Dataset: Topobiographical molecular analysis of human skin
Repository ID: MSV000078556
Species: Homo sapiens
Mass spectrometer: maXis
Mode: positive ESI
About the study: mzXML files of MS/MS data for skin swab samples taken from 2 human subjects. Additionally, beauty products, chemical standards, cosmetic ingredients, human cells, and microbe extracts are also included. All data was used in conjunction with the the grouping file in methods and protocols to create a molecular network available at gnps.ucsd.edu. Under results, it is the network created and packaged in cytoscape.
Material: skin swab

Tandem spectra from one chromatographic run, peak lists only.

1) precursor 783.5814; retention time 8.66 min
(781.092,100); (783.573,86); (780.595,77); (781.590,75); (115.076,20);
(117.090,19); (428.319,17); (772.086,14); (365.131,13); (781.459,13);
(166.123,11); (299.249,11); (388.274,11); (603.526,11); (741.346,10);
(115.109,10); (260.189,10); (174.165,10); (232.206,10); (284.854,10);
(561.406,10); (578.531,10); (175.133,9); (193.140,9); (231.191,9);
(245.225,9); (265.974,9); (758.791,9); (781.894,9); (270.722,9);
(408.085,9); (428.290,9); (477.301,9); (486.330,9); (718.763,9);
(139.914,8)

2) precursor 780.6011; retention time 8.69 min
(780.594,100); (173.153,19); (175.129,15); (231.193,14); (738.032,11);
(415.927,8); (577.476,8); (398.976,8); (174.163,7); (775.053,7);
(269.713,7); (233.172,7); (329.215,7); (399.159,7); (778.520,7);
(272.210,6); (328.753,6); (772.154,6); (117.091,6); (118.047,6);
(158.130,6); (299.232,6); (600.585,6); (255.163,6); (339.283,6);
(561.407,6); (772.581,6); (773.063,6); (159.131,6); (337.111,6);
(365.138,6); (772.039,6); (777.549,6)

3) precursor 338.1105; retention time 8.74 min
(338.109,100); (321.308,22); (167.104,18)

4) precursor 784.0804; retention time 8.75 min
(781.098,100); (780.593,65); (784.073,47); (781.601,46); (782.096,21);
(173.155,17); (289.242,10); (782.555,10); (241.201,7); (487.329,7);
(290.262,7); (774.576,7); (782.451,7); (117.089,6); (233.176,6);
(234.180,6); (421.287,6); (781.803,6); (115.112,6); (214.148,6);
(539.447,6); (739.014,6); (778.539,6); (780.763,6); (114.974,5);
(321.091,5); (504.356,5)

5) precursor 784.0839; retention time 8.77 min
(781.601,100); (784.074,99); (781.094,96); (780.598,81); (782.105,67);
(173.155,36); (365.134,25); (117.093,18); (175.144,15); (427.308,13);
(231.196,12); (251.192,12); (366.131,11); (749.146,11); (781.813,11);
(510.290,10); (115.112,10); (208.001,10); (753.603,10); (175.163,9);
(214.136,9); (307.773,9); (387.268,9); (409.359,9); (679.472,9);
(301.216,9); (311.864,9); (782.179,9); (782.388,9); (782.551,9)

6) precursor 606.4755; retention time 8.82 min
(606.471,100); (597.952,49); (598.455,29); (598.955,17); (175.131,15);
(600.432,15); (599.465,13); (119.091,12); (365.098,11); (299.235,10);
(569.003,10); (356.770,9); (366.284,9); (117.086,9); (331.984,9);
(355.835,9); (602.845,9); (101.099,8); (418.802,8); (561.421,8);
(598.212,8); (599.422,8); (600.928,8); (250.204,8); (351.863,8);
(389.251,8); (598.334,8); (598.640,8); (115.116,7); (243.175,7)

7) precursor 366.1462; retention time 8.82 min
(243.101,100); (129.989,93); (323.887,82); (214.969,78); (282.818,78);
(341.014,74); (305.281,70)

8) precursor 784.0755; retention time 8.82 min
(781.094,100); (780.593,75); (781.604,68); (782.099,61); (784.074,40);
(173.152,29); (115.112,19); (365.138,14); (233.176,13); (117.090,12);
(301.217,10); (116.083,9); (109.105,9); (330.234,9); (330.732,9);
(175.131,9); (101.101,8); (162.097,8); (255.161,8); (709.011,8);
(778.320,8); (369.270,8); (653.472,8); (659.518,8); (772.573,8);
(137.139,7); (232.197,7); (243.946,7); (269.719,7); (765.824,7);
(772.088,7); (120.973,7); (389.196,7); (763.493,7); (780.792,7)

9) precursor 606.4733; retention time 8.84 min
(606.467,100); (597.954,20); (598.447,20); (600.431,17); (173.154,14);
(598.956,13); (231.192,10); (115.112,7); (269.723,6); (600.938,5);
(272.200,4); (357.273,4); (596.471,4); (116.115,3); (214.154,3);
(243.178,3); (302.712,3); (175.128,3); (301.212,3); (298.741,3);
(312.227,3); (422.721,3); (585.736,3); (117.092,3); (174.157,3)

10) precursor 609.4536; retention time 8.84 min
(606.975,100); (606.468,84); (609.445,84); (607.470,70); (597.954,35);
(598.457,32); (173.152,30); (233.175,23); (600.938,19); (598.961,17);
(175.137,17); (423.833,13); (601.419,12); (231.194,12); (295.266,11);
(214.159,11); (174.159,10); (192.160,9); (243.170,9); (364.300,9);
(599.449,9); (607.295,9); (316.965,9); (369.265,9); (327.762,9);
(368.261,9); (429.283,9); (117.094,8); (606.346,8)

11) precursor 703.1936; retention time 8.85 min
(700.866,100); (701.205,55); (700.526,45); (365.137,37); (701.538,34);
(173.153,33); (233.175,24); (117.089,23); (697.172,15); (231.193,12);
(510.397,10); (695.872,10); (696.842,10); (357.291,10); (234.177,9);
(447.308,9); (695.461,9); (270.729,8); (235.180,8); (299.751,8);
(328.753,8); (418.318,8); (551.333,8); (600.650,8); (269.724,8);
(429.277,8); (299.240,8); (301.216,8); (342.263,8); (611.806,8);
(700.759,8)

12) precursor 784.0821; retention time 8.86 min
(781.095,100); (780.591,73); (784.075,63); (781.595,57); (173.152,27);
(782.095,20); (780.482,15); (780.667,15); (780.730,13); (117.093,12);
(365.130,11); (406.308,10); (233.173,10); (780.806,10); (603.524,10);
(772.592,9); (270.726,9); (429.284,9); (243.944,8); (780.045,8);
(781.483,8); (185.129,8); (206.139,8); (115.111,7); (275.229,7);
(356.773,7); (385.966,7); (405.319,7); (750.866,7)

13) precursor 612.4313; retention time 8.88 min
(609.447,100); (608.945,90); (609.947,78); (610.451,22); (173.155,16);
(231.193,12); (609.515,11); (600.432,10); (301.213,9); (371.254,9);
(610.229,9); (243.174,7); (301.721,7); (513.263,7); (533.443,7);
(608.477,7); (610.578,7); (127.148,7); (600.935,7); (115.075,6);
(214.156,6); (272.698,6); (293.901,6); (302.017,6); (305.235,6);
(115.112,6); (133.094,6); (272.194,6); (330.233,6); (609.702,6);
(291.208,6)

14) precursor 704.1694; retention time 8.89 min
(702.520,100); (702.180,80); (704.170,55); (365.137,52); (701.202,45);
(701.540,42); (700.866,38); (173.152,32); (695.530,23); (700.530,20);
(117.092,18); (701.961,16); (115.110,14); (272.197,14); (696.505,14);
(231.194,14); (694.856,13); (698.830,13); (551.341,12); (702.361,12);
(233.175,12); (701.868,12); (175.135,11); (385.814,11); (695.856,11);
(116.115,10); (243.194,10); (174.160,9); (303.241,9); (616.616,9);
(680.489,9); (386.029,9); (291.747,8); (700.992,8)

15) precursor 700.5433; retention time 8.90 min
(173.154,100); (327.767,61); (233.174,60); (694.850,58); (115.111,41);
(117.090,39); (695.525,36); (175.133,32); (437.678,31); (697.179,27);
(291.216,25); (292.210,25); (269.720,22); (231.198,20); (696.852,20);
(264.863,20); (446.328,20); (628.402,20); (696.184,20); (359.765,19);
(369.261,19); (380.945,19); (445.316,19); (497.708,19); (698.846,19)

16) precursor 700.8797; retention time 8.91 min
(695.188,100); (173.150,93); (233.175,66); (231.197,63); (115.114,62);
(117.092,53); (241.202,47); (696.849,45); (175.139,40); (487.319,39);
(695.517,37); (697.173,34); (298.737,32); (429.289,30); (99.078,28);
(682.984,28); (308.883,26); (694.849,26); (696.223,25); (679.793,24);
(289.237,23); (305.211,23); (408.817,23)

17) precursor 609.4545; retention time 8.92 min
(609.451,100); (606.970,92); (606.468,87); (607.473,48); (597.955,40);
(115.112,25); (598.460,23); (173.153,22); (600.436,21); (174.153,14);
(598.958,12); (601.938,10); (385.807,10); (231.199,10); (233.175,9);
(269.721,9); (270.228,9); (272.195,9); (605.953,9); (291.220,8);
(600.939,8); (327.759,8); (241.195,7); (606.860,7); (429.279,7);
(117.091,7); (289.236,7); (175.129,6); (337.100,6); (302.730,6)

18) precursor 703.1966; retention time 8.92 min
(700.868,100); (700.533,56); (701.204,53); (365.135,44); (701.542,37);
(173.154,36); (695.184,32); (695.518,29); (117.091,27); (175.134,22);
(694.855,22); (697.150,17); (696.496,16); (698.818,16); (656.490,15);
(233.171,15); (243.175,15); (696.857,15); (695.865,15); (696.195,15);
(371.236,14); (115.111,13); (99.079,12); (561.417,12); (701.638,12);
(680.437,12); (697.859,12); (429.270,11); (635.860,11)

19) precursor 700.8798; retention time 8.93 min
(695.534,100); (695.190,85); (173.154,73); (117.093,66); (694.850,62);
(327.765,58); (697.169,57); (269.715,56); (115.111,48); (698.838,48);
(697.526,44); (214.153,43); (487.326,41); (175.136,39); (696.504,39);
(233.174,36); (385.811,36); (696.930,35); (698.496,35); (379.781,31);
(696.841,30); (204.151,29); (345.656,29); (357.807,29); (424.295,28);
(621.412,28)

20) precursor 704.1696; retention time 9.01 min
(702.522,100); (702.182,92); (365.135,72); (700.865,48); (701.539,46);
(700.533,43); (701.203,38); (704.172,34); (173.153,28); (115.112,22);
(695.185,22); (233.174,18); (231.199,16); (694.863,15); (702.626,15);
(701.886,14); (696.522,13); (361.937,13); (175.135,11); (366.136,11);
(463.379,11); (359.946,10); (475.838,9); (298.742,8); (516.371,8);
(695.518,8); (473.365,8); (698.070,8)

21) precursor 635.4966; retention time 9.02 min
(635.487,100); (173.154,13); (627.477,12); (298.747,10); (626.981,9);
(629.939,9); (117.090,8); (101.095,7); (308.205,6); (630.449,6);
(231.196,5); (330.247,5); (439.013,5); (282.270,5); (496.852,5);
(108.090,5); (115.113,5); (118.097,5); (390.408,5); (358.277,5);
(438.289,5); (554.868,5); (241.207,5); (627.971,5); (632.865,5);
(174.152,4); (461.215,4); (470.828,4); (596.467,4); (629.204,4);
(409.098,4); (445.998,4); (473.850,4); (590.114,4); (628.484,4);
(630.686,4)

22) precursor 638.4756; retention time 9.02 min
(635.487,100); (638.470,82); (635.989,71); (636.497,50); (627.478,25);
(117.092,19); (261.207,17); (635.599,16); (629.457,16); (233.177,15);
(269.718,13); (445.314,13); (629.446,13); (173.151,12); (626.973,11);
(115.077,10); (214.145,10); (298.774,10); (632.957,10); (123.940,10);
(272.198,10); (457.849,10); (629.000,10); (226.946,9); (365.797,9);
(631.225,9); (141.910,9); (159.116,9); (173.986,9); (231.203,9);
(365.143,9); (370.252,9); (485.348,9); (503.187,9); (629.962,9);
(635.919,9)

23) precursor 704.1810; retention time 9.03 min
(702.519,100); (702.183,94); (701.205,78); (700.865,51); (365.138,49);
(701.537,44); (700.535,37); (117.091,29); (696.508,26); (173.153,17);
(366.130,14); (702.379,14); (269.721,14); (701.857,12); (289.233,12);
(231.197,12); (696.847,12); (115.076,11); (693.060,11); (232.199,10);
(695.193,10); (676.475,10); (695.534,10); (175.133,10); (700.448,10);
(698.499,9); (233.175,9); (621.409,9); (545.365,9); (579.359,9);
(185.134,8); (302.238,8); (674.491,8)

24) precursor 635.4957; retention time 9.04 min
(635.488,100); (173.155,19); (627.480,15); (626.975,15); (115.111,14);
(629.465,7); (269.715,7); (231.199,6); (628.474,6); (232.194,5);
(233.181,5); (627.980,5); (629.948,4); (631.423,4); (298.748,4);
(328.262,4); (273.251,3); (358.270,3); (623.684,3); (568.936,3);
(627.418,3); (115.076,3); (525.342,3); (561.407,3); (327.756,3);
(404.798,3); (405.320,3); (424.333,3); (619.665,3); (632.210,3);
(633.455,3)

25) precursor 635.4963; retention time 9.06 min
(635.489,100); (626.973,18); (627.481,17); (173.154,9); (115.113,6);
(298.742,6); (117.090,5); (627.983,5); (629.953,5); (231.195,5);
(175.129,4); (270.221,4); (362.254,4); (233.175,3); (628.489,3);
(115.077,3); (214.154,3); (174.157,3); (629.465,3); (632.940,3);
(601.435,3); (249.204,2); (157.124,2); (185.143,2); (467.286,2);
(615.175,2); (633.786,2); (445.318,2)

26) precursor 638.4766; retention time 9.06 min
(638.470,100); (635.490,69); (635.990,67); (636.494,60); (173.153,23);
(117.091,18); (626.972,18); (627.476,14); (629.454,10); (115.112,9);
(629.954,8); (233.175,7); (347.271,6); (371.243,6); (627.976,6);
(298.739,6); (330.237,6); (175.133,5); (429.276,5); (635.906,5);
(176.141,4); (312.223,4); (231.194,4); (232.198,4); (365.138,4);
(388.283,4); (598.450,4); (427.318,4); (139.068,3); (636.685,3)

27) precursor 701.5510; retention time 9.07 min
(173.152,100); (695.534,62); (117.089,56); (694.848,53); (175.134,41);
(231.197,41); (696.845,39); (115.112,36); (695.192,35); (695.871,34);
(234.182,33); (299.235,31); (269.719,30); (697.178,29); (696.517,26);
(328.261,24); (388.279,23); (298.732,22); (638.072,21); (698.165,21);
(233.176,20); (311.211,20); (438.014,20); (679.453,20); (698.489,19)

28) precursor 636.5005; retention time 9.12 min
(173.153,100); (231.195,44); (347.278,34); (243.176,33); (233.176,32);
(272.196,32); (214.153,30); (115.111,29); (174.157,26); (291.217,23);
(185.133,21); (626.973,20); (117.090,20); (298.739,20); (629.460,19);
(348.286,15); (289.240,15); (627.483,14); (447.296,13); (272.706,12);
(270.221,11); (331.238,11); (115.077,11); (175.134,11); (301.220,11);
(301.720,11); (389.244,11); (405.326,11); (463.358,11); (191.168,10);
(349.261,10)

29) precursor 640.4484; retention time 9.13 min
(637.969,100); (638.467,74); (640.446,51); (629.461,9); (173.154,7);
(629.958,7); (636.987,7); (636.494,6); (115.111,6); (371.247,5);
(387.268,5); (231.194,5); (637.478,4); (214.158,4); (365.128,4);
(337.106,4); (637.649,3); (289.239,3); (636.391,3)

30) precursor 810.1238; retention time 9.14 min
(810.119,100); (115.111,23); (173.155,15); (233.173,10); (289.243,9);
(115.074,8); (123.937,8); (175.124,8); (640.455,8); (767.613,8);
(327.770,7); (117.090,7); (231.198,7); (375.077,7); (445.310,7);
(483.349,7); (719.899,7); (802.077,7); (157.151,7); (318.060,7);
(655.384,7); (681.936,7); (806.112,7); (369.272,6); (807.573,6);
(808.512,5); (575.528,5)

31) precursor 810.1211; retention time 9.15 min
(810.121,100); (173.154,31); (174.155,10); (283.249,9); (175.133,8);
(365.133,8); (807.628,8); (115.111,8); (231.155,7); (388.278,6);
(629.563,6); (807.540,6); (418.651,5); (807.474,5); (101.101,5);
(137.110,5); (269.729,5); (132.982,5); (267.224,5); (421.214,5);
(641.723,5); (711.893,5); (774.547,5); (117.101,4); (291.988,4);
(309.232,4); (445.338,4); (582.728,4); (730.903,4); (801.024,4);
(289.232,4); (291.214,4); (318.914,4); (336.918,4)

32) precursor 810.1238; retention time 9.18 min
(810.112,100); (117.090,19); (808.607,19); (115.110,13); (174.156,13);
(173.151,12); (231.193,11); (596.477,10); (564.836,9); (587.773,9);
(115.076,8); (802.786,8); (119.099,8); (303.778,8); (369.271,8);
(659.451,8); (705.441,8); (148.101,7); (134.121,7); (255.162,7);
(269.729,7); (429.278,7); (429.744,7); (537.431,7); (604.574,7);
(608.844,7); (801.614,7); (802.082,7); (292.213,7); (293.908,7);
(408.985,7); (482.366,7); (749.463,7)

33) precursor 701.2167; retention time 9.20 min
(173.153,100); (117.090,74); (695.184,65); (175.135,36); (241.198,32);
(694.858,31); (371.248,26); (696.519,25); (115.077,25); (313.194,24);
(695.530,23); (696.846,23); (115.112,20); (272.200,20); (321.266,19);
(305.875,19); (424.336,19); (370.247,18); (692.527,18); (697.832,18)

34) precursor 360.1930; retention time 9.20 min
(163.076,100); (105.035,33); (192.946,17); (107.968,13); (164.077,11);
(155.109,7); (123.945,7); (165.931,6); (306.272,6); (226.956,6)

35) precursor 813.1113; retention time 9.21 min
(810.118,100); (809.612,62); (810.615,51); (811.116,32); (115.110,23);
(173.153,20); (117.089,13); (811.603,12); (175.136,9); (337.102,9);
(233.175,9); (810.520,8); (801.110,8); (809.733,7); (787.728,7);
(803.971,7); (801.582,6); (809.795,6); (290.730,6); (348.285,6);
(283.002,6); (505.143,6); (802.038,6); (810.201,6); (311.225,6);
(445.318,6); (734.515,6)

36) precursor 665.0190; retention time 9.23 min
(665.015,100); (655.999,29); (173.154,23); (656.500,15); (115.112,13);
(657.000,12); (289.231,9); (185.137,8); (311.311,8); (561.812,8);
(308.246,8); (337.099,8); (259.827,7); (656.581,7); (107.966,7);
(269.723,7); (662.514,7); (133.090,7); (139.148,7); (159.139,7);
(179.141,7); (233.182,7); (353.185,6); (408.299,6); (425.219,6);
(651.537,6); (657.819,6)

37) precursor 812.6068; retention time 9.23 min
(810.120,100); (809.612,86); (812.597,79); (810.619,36); (173.153,12);
(101.093,8); (809.955,8); (115.110,7); (117.093,7); (231.199,7);
(337.100,7); (801.596,5); (810.784,5); (429.289,5); (311.218,5);
(472.661,5); (233.181,5); (365.137,5); (365.284,5); (159.138,5);
(214.151,5); (273.211,5); (157.118,5); (191.134,5); (312.219,5);
(116.120,4); (241.198,4); (458.845,4); (485.349,4); (735.226,4);
(174.153,4); (269.752,4); (349.295,4); (406.328,4); (805.578,4)

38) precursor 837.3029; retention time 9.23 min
(837.301,100); (117.091,72); (108.086,50); (563.368,48); (158.125,47);
(679.457,46); (367.266,38); (831.270,38); (795.536,37); (525.869,36);
(175.131,35); (233.173,35); (351.219,35); (115.073,32); (737.493,31);
(447.293,30); (831.633,30); (467.309,29); (554.357,29); (447.324,28);
(830.957,28); (526.340,26); (681.468,26); (337.099,25); (478.349,25);
(670.495,24); (834.275,24)

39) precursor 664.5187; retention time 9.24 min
(664.510,100); (656.000,11); (173.153,10); (656.497,8); (115.112,8);
(117.092,7); (658.474,6); (231.195,5); (657.517,4); (659.470,3);
(654.534,3); (365.129,3); (358.277,2); (429.280,2); (133.108,2);
(578.546,2); (620.641,2); (636.401,2); (174.161,2); (269.719,2);
(347.280,2); (425.772,2); (505.827,2)

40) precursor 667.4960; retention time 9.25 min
(664.510,100); (665.011,66); (667.493,43); (665.512,30); (173.151,17);
(656.502,13); (115.113,11); (658.480,7); (175.133,7); (233.174,6);
(655.990,6); (659.477,6); (657.009,5); (532.878,4); (269.720,4);
(251.193,4); (278.302,4); (301.206,4); (298.733,4); (359.758,4);
(498.867,4); (664.009,4); (357.277,3); (407.291,3); (496.901,3);
(656.372,3); (664.173,3); (155.092,3); (289.237,3)
